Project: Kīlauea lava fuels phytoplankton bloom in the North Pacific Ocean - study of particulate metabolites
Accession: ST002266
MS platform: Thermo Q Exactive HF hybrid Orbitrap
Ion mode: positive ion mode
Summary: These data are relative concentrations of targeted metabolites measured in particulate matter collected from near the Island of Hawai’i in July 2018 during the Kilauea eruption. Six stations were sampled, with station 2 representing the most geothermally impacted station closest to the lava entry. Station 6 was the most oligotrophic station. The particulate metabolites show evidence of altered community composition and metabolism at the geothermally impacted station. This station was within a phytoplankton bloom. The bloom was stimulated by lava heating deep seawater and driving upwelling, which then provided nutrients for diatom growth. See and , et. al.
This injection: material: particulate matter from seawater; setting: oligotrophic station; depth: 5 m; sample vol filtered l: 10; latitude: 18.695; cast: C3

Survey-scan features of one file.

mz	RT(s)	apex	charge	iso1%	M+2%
183.9884	409	6.0e4	-	-	-
260.1856	409	5.2e4	-	-	-
197.0199	409	4.5e4	-	-	-
169.0859	410	1.5e5	-	-	-
127.0755	410	1.0e5	-	-	-
187.0964	410	7.5e4	-	-	-
222.6312	410	6.0e4	-	-	-
111.0205	410	5.7e5	-	-	-
307.1175	410	1.2e5	1	20	-
180.5741	410	4.0e4	-	-	-
102.0916	411	6.5e4	-	-	-
200.9911	411	5.5e4	-	-	-
197.0197	411	3.7e4	-	-	-
102.0415	412	5.9e4	-	-	-
153.9933	412	9.9e4	-	-	-
102.0917	412	7.9e4	-	-	-
146.0385	413	1.3e5	-	-	-
120.0238	413	1.1e5	-	-	-
141.9835	413	5.2e4	-	-	-
180.5745	413	3.8e4	-	-	-
149.0233	413	2.0e5	1	12	-
124.0413	414	2.6e5	-	-	-
156.9906	414	2.4e5	-	-	-
470.2962	414	1.7e5	1	22	-
135.0963	414	5.3e4	-	-	-
102.0258	414	5.0e4	-	-	-
475.2516	414	4.7e4	-	-	-
111.0208	414	4.6e5	-	-	-
209.0767	414	7.8e4	-	-	-
302.1851	414	4.1e4	-	-	-
108.0231	414	3.4e4	-	-	-
107.0858	414	3.4e4	-	-	-
260.9355	414	3.3e4	-	-	-
133.0840	414	1.3e5	-	-	-
298.1567	414	6.2e4	-	-	-
111.5221	414	5.4e4	-	-	-
301.1788	414	5.3e4	-	-	-
99.0140	414	3.5e4	-	-	-
300.1723	414	3.5e4	-	-	-
134.0903	415	1.3e5	-	-	-
